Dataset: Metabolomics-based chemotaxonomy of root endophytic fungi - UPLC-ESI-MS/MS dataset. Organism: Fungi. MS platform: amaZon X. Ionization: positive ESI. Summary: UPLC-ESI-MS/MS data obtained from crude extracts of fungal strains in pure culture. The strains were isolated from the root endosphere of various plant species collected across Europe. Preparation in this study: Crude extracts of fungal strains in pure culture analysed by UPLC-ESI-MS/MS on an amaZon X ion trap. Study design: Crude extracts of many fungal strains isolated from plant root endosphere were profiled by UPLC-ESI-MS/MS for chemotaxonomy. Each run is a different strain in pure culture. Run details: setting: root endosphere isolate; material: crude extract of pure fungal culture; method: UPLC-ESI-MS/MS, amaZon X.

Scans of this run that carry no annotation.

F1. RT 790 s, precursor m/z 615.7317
207.127 28
221.072 75
223.068 34
225.107 42
227.084 40
235.206 42
237.053 28
277.061 46
303.065 43
312.054 51
315.036 32
333.141 100
335.052 49
349.178 38
376.368 35
475.309 53
489.242 45
529.217 31
547.397 27
568.022 34
571.335 54
575.240 27
576.454 38
579.339 50
583.153 58
584.219 39
584.617 59
585.561 28
586.835 28
595.741 73
596.182 48
596.507 60
597.403 45
598.209 38
598.369 33
599.149 31

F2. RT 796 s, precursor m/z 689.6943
243.125 3
313.080 8
336.158 7
350.152 8
351.290 3
371.213 3
375.249 9
376.261 12
377.271 100
378.343 20
463.212 8
517.279 3
531.318 3
548.360 5
559.409 4
563.158 7
564.142 5
574.363 4
577.267 3
586.187 3
586.415 3
601.403 3
631.332 3
641.770 3
642.359 44
643.304 26
644.203 3
644.499 3
650.651 3
651.341 3
652.345 3
655.350 4
657.304 3
666.321 3
671.393 3
672.307 8

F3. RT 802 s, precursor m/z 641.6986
196.115 30
214.166 23
268.163 18
277.272 22
301.866 14
320.147 17
327.116 17
354.209 12
359.119 24
378.153 15
383.952 14
427.154 45
451.429 14
466.272 16
479.209 13
500.147 20
504.651 14
523.345 66
524.293 62
527.240 25
530.209 12
552.089 15
558.272 13
559.273 12
576.334 20
604.280 21
606.260 15
607.236 13
622.259 15
622.538 100
622.784 15
622.999 17
623.621 48
624.205 25
624.597 32
625.310 24

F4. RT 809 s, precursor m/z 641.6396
185.150 32
196.091 49
197.991 24
211.053 23
244.981 52
285.116 24
311.194 23
338.241 29
385.084 36
386.109 38
404.084 23
427.236 23
445.397 36
466.272 26
480.209 23
483.202 26
500.348 63
501.431 23
502.267 38
505.991 45
507.022 87
527.218 100
529.585 30
555.335 94
570.489 26
583.186 32
605.213 76
608.127 23
611.116 23
612.377 37
612.774 41
622.011 26
622.542 93
622.696 39
623.570 67
630.539 51

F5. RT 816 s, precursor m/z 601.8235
189.042 17
203.101 15
223.008 15
245.142 19
263.143 43
265.212 43
335.165 20
337.275 31
339.199 40
375.155 18
403.370 30
405.065 15
415.208 30
432.178 14
433.231 16
443.352 25
451.084 15
461.197 25
483.308 14
500.303 19
501.366 20
509.448 21
527.437 84
528.408 28
533.400 22
544.089 15
545.398 100
545.533 21
546.529 15
549.362 15
561.085 19
569.176 17
582.080 18
583.586 22
585.504 14
597.774 19

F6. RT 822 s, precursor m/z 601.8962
173.010 9
247.165 22
263.171 25
264.207 17
265.218 26
273.082 10
319.129 27
323.082 12
327.136 11
337.176 16
339.284 11
345.150 9
369.187 10
382.460 9
391.126 9
399.330 10
403.351 14
439.240 9
447.269 15
451.338 9
467.084 8
469.198 10
491.276 9
509.387 24
515.117 14
527.426 100
528.479 31
529.349 14
542.347 13
543.397 9
545.544 51
546.433 28
565.993 9
582.362 13
583.420 24
585.268 21

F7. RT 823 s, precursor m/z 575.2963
176.996 16
235.030 23
237.168 16
239.049 14
246.142 17
249.077 15
263.094 22
301.164 15
313.194 100
319.205 40
335.154 26
373.147 13
381.157 15
383.136 22
386.103 14
393.262 30
395.214 28
411.250 53
412.227 18
445.226 51
483.391 14
501.390 31
537.432 15
539.177 25
542.334 14
547.266 15
555.384 23
556.049 18
556.326 33
557.316 23
558.360 21
559.275 20
564.678 17
565.697 16
571.300 18
573.384 84

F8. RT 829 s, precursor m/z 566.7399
182.865 2
254.040 9
341.277 81
342.362 22
343.208 4
359.220 4
363.178 3
385.734 6
386.180 9
387.199 100
387.672 40
388.156 39
389.219 6
398.428 3
411.709 2
415.190 6
417.104 3
425.181 3
489.159 5
490.180 3
491.136 4
492.302 2
499.572 2
507.199 9
508.072 2
509.164 2
511.099 4
515.022 3
516.953 3
520.254 4
521.330 3
533.521 3
547.267 3
548.216 5
548.372 3
549.160 8

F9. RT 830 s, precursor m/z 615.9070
199.053 11
208.980 12
263.168 39
272.212 11
291.181 13
313.109 20
333.090 15
355.005 20
356.765 14
374.991 15
377.334 23
384.209 12
389.272 12
391.230 11
393.053 14
415.128 13
419.097 16
436.209 20
467.367 15
489.218 10
527.428 11
542.366 20
544.158 11
545.210 13
557.211 11
573.336 13
579.367 14
581.154 10
586.916 12
595.493 15
596.350 35
596.777 14
597.322 100
598.146 12
600.488 12
610.211 13

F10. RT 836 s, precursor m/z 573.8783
225.022 34
235.083 77
236.220 67
251.178 25
262.959 26
287.272 65
291.087 88
301.290 21
313.272 39
317.115 25
319.079 41
349.181 33
352.053 21
383.147 32
390.085 20
396.897 24
410.959 21
412.969 22
431.171 22
457.209 34
463.115 47
478.209 26
495.866 26
509.190 52
525.085 32
529.140 100
532.212 29
535.249 21
542.203 31
545.272 27
549.990 21
552.056 22
553.272 23
554.268 53
556.368 23
557.079 24

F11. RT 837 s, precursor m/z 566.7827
177.041 5
220.956 3
264.817 4
267.046 3
313.164 4
324.340 4
325.326 6
327.080 8
327.232 3
339.136 3
341.146 3
357.079 3
387.173 7
401.210 3
420.226 5
435.220 4
461.205 3
463.393 5
501.296 4
502.487 4
503.315 6
507.339 4
511.309 35
511.474 6
519.236 20
519.382 3
520.315 9
521.325 19
522.306 5
525.236 4
533.265 12
547.290 29
548.243 12
549.292 33
550.285 11
551.274 100

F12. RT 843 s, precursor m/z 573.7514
161.022 13
193.115 19
235.077 32
241.059 30
276.173 81
291.081 47
313.195 16
355.240 16
375.214 15
411.249 67
412.239 30
421.118 19
437.147 19
450.240 17
478.177 22
480.167 22
512.305 15
525.179 17
527.121 40
529.167 23
530.553 14
536.217 26
536.428 16
537.142 20
542.163 19
549.084 13
553.992 20
554.344 31
554.897 25
555.178 24
555.356 24
556.496 100
557.424 49
558.264 23
560.311 16
570.933 32

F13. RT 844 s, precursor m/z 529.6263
245.098 48
249.303 34
270.234 84
271.150 30
272.111 36
283.165 32
284.213 99
285.051 39
285.301 52
290.022 38
339.145 37
369.203 78
388.213 36
417.179 45
419.212 53
424.711 57
427.267 33
468.271 40
471.164 46
482.085 41
483.105 63
484.257 63
485.175 100
486.177 77
488.225 49
492.995 39
493.368 53
508.753 40
509.252 36
509.680 31
510.338 79
511.163 56
511.447 35
512.110 31
512.418 80
513.260 64

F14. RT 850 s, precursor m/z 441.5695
145.018 11
149.034 14
189.075 13
215.047 16
217.010 10
235.105 17
237.011 9
240.067 16
261.061 14
285.114 11
287.179 10
297.194 11
303.084 14
315.042 10
316.047 18
323.081 11
330.107 15
331.169 13
337.087 40
339.146 15
340.240 27
345.183 52
353.122 36
357.155 11
371.226 11
381.272 10
385.291 9
395.244 18
397.147 11
405.394 14
422.237 16
423.312 100
424.438 25
425.144 12
425.439 13
431.133 15

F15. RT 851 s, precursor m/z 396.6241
131.012 11
133.102 12
159.026 10
160.077 12
173.034 24
183.053 12
187.034 21
199.045 14
201.124 10
213.240 11
215.104 12
237.133 12
239.030 9
251.068 20
255.121 27
261.152 11
269.100 25
271.119 21
283.122 27
293.104 11
297.295 17
307.155 14
310.251 10
311.157 72
312.146 17
321.208 10
325.137 11
326.073 10
335.143 21
337.157 12
353.325 11
372.679 25
377.219 100
378.275 27
378.996 9
379.245 13

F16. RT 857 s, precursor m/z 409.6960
132.022 9
133.025 11
147.081 16
162.074 21
171.030 9
189.019 25
189.985 69
195.096 12
203.056 19
217.093 12
223.079 11
229.079 13
231.118 18
239.124 17
244.093 9
257.010 18
267.133 16
269.115 14
283.101 84
284.082 20
285.094 100
286.026 19
289.035 17
297.090 12
311.204 17
312.194 9
313.136 11
323.268 13
325.142 17
339.127 50
340.109 19
386.977 12
390.241 9
391.245 68
392.178 17
394.070 10

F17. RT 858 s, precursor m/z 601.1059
245.115 9
317.238 11
318.158 9
319.310 9
343.095 15
347.141 10
375.150 14
405.304 11
415.222 10
416.161 9
447.323 10
459.365 38
463.295 9
471.352 10
473.205 9
509.357 8
510.329 9
517.385 11
529.309 14
531.525 11
532.477 11
542.199 9
543.251 10
545.552 11
557.288 9
558.278 9
564.486 10
565.308 18
567.341 18
568.367 13
571.155 9
582.385 48
583.311 28
584.402 23
585.383 12
599.360 100

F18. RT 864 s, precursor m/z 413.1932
134.928 3
153.022 3
170.895 11
188.852 8
205.049 3
217.064 5
229.022 2
249.012 3
255.077 4
259.116 3
261.241 3
268.178 3
269.124 10
283.018 7
283.991 3
286.992 3
301.066 100
302.133 10
302.836 3
305.001 7
308.991 3
311.244 4
315.148 4
325.031 5
327.059 4
335.290 3
341.172 4
369.025 3
381.303 3
384.235 4
393.199 43
394.164 16
395.114 7
396.410 9
397.203 4
403.147 2

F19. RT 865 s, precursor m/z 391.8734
113.058 12
146.959 2
148.964 100
150.005 15
150.933 1
166.946 14
168.016 4
170.846 3
170.994 1
173.022 1
174.866 2
192.993 1
197.053 1
209.868 1
218.991 1
227.067 2
247.084 1
249.115 1
259.876 8
260.323 4
263.178 2
265.210 2
269.147 1
271.303 1
278.116 1
279.046 40
279.938 3
281.106 3
313.084 1
319.307 1
323.147 1
347.170 2
362.246 2
371.061 2
374.335 2
375.211 6

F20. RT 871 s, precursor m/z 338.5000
109.049 6
111.052 6
121.055 5
123.119 6
135.041 9
137.102 9
142.008 3
149.107 10
151.080 4
156.095 3
163.097 11
177.101 7
178.084 3
181.125 3
184.110 4
191.086 4
205.179 7
206.135 2
207.147 4
208.984 2
212.173 5
219.127 3
221.169 3
226.145 8
233.240 4
240.197 7
247.246 6
251.145 3
254.180 6
268.256 3
282.162 7
296.279 3
303.256 90
304.309 18
321.226 100
322.237 24

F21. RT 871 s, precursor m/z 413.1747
145.092 6
159.006 5
163.059 6
170.918 4
183.043 4
201.054 6
212.960 6
227.015 4
229.048 4
241.179 4
244.982 8
259.031 6
267.188 7
269.093 11
271.011 4
273.040 4
281.125 5
284.099 7
286.965 4
287.154 5
301.044 24
302.048 4
309.102 6
313.272 5
335.205 9
341.091 6
351.345 5
379.277 11
383.299 6
384.375 4
391.430 4
393.226 100
394.232 26
395.236 5
396.316 6
397.264 8

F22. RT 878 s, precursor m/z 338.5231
109.080 5
114.098 3
121.126 4
123.103 7
128.049 2
135.109 6
137.103 6
149.100 5
151.148 5
153.090 4
154.073 2
163.039 6
165.066 2
167.077 4
177.110 9
184.014 2
185.074 2
191.116 4
198.208 4
205.140 5
209.124 3
212.178 4
219.226 4
226.115 2
233.253 8
235.170 3
237.144 4
240.129 6
247.141 6
261.177 4
268.203 4
282.220 5
303.241 90
304.286 16
321.279 100
322.252 29

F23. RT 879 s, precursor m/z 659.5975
217.919 10
312.147 10
318.024 8
321.177 100
322.121 30
336.083 47
338.121 12
340.202 12
358.053 7
377.274 19
378.179 18
379.000 9
405.200 10
447.279 8
449.164 16
459.866 8
487.387 11
489.293 26
489.462 8
490.928 7
500.178 7
521.469 33
532.116 8
535.218 11
549.207 33
588.274 10
594.839 8
613.359 8
615.250 8
622.465 8
624.309 14
625.377 11
636.119 13
640.355 20
641.285 30
657.350 22

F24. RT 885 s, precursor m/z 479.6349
151.022 3
194.983 5
197.063 100
198.077 17
211.014 2
239.017 3
241.210 2
250.116 3
269.168 4
272.068 4
280.072 5
311.055 4
326.897 2
363.178 2
366.364 3
371.084 2
378.274 6
393.214 4
396.288 6
407.334 3
415.991 2
417.178 4
421.178 5
433.345 7
443.256 2
446.059 5
447.242 7
448.023 3
451.178 4
460.247 6
460.367 3
461.072 5
461.373 12
462.204 12
463.384 6
473.053 3

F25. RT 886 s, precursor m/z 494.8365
265.079 10
269.073 9
270.281 100
271.282 17
277.132 8
283.027 21
298.319 11
299.309 7
303.085 11
337.027 6
365.291 7
381.076 12
382.144 17
394.350 14
419.256 10
431.401 6
433.254 9
435.407 7
448.261 32
449.337 10
450.275 10
451.450 6
460.293 7
461.264 13
462.195 7
463.299 16
464.278 12
465.145 6
475.400 6
476.024 7
476.365 7
477.086 6
477.422 11
478.182 12
479.127 12
493.094 8

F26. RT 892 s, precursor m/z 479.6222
148.974 9
170.053 5
172.897 5
174.084 11
190.084 14
190.991 7
197.039 100
197.944 6
214.991 7
220.998 8
234.959 12
242.084 6
275.178 10
277.084 5
279.897 7
301.210 5
311.038 12
322.303 7
325.116 5
341.229 8
347.084 13
354.209 6
365.995 7
381.130 6
388.959 8
402.150 5
435.175 7
437.272 7
446.310 5
447.211 5
460.301 24
461.245 28
463.382 16
464.109 7
465.775 17
475.839 11

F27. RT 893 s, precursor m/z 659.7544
218.068 1
321.165 100
322.152 14
323.194 6
336.095 16
339.196 4
377.185 20
378.223 4
405.139 4
429.234 1
430.228 2
435.117 2
449.188 6
467.269 1
471.178 1
487.231 1
489.286 2
549.288 6
601.212 2
602.368 1
620.401 1
622.580 1
639.841 2
641.160 2
642.122 1
657.305 1

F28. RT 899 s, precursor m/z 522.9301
181.053 3
239.178 1
258.928 1
264.209 2
268.147 2
270.238 100
271.310 16
279.116 5
296.198 3
298.320 98
298.991 2
299.313 31
299.734 1
300.209 2
309.240 2
313.334 1
339.116 2
345.178 1
351.053 2
369.053 2
387.772 2
389.178 2
393.084 1
459.241 1
469.304 2
475.178 2
487.429 2
493.303 1
496.303 3
504.540 4
505.221 9
505.438 4
506.009 4
507.059 2
515.624 3
521.303 3

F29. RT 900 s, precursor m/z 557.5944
192.021 14
192.959 18
197.084 23
247.084 18
274.959 27
293.022 24
309.115 22
328.050 24
333.209 15
334.147 14
345.810 13
355.243 29
361.022 42
369.053 20
371.179 27
372.084 15
373.708 15
374.065 68
376.366 25
381.240 23
397.147 27
417.231 26
431.048 100
431.344 45
451.178 12
453.272 45
471.053 25
511.461 12
514.397 19
521.419 48
524.335 14
538.309 19
539.285 57
540.229 38
541.365 20
555.428 29

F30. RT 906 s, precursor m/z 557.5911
233.048 18
242.032 16
255.072 18
270.116 16
273.901 14
283.084 18
293.053 14
313.291 14
323.223 25
339.219 24
355.216 28
369.148 22
371.103 100
383.298 26
401.227 13
425.261 17
429.163 20
431.161 40
457.357 25
459.206 14
479.213 16
494.415 14
501.148 14
507.117 17
511.302 16
513.294 45
521.229 16
522.254 18
527.398 26
538.261 18
539.506 15
539.817 14
540.329 58
541.358 35
549.178 18
555.363 16
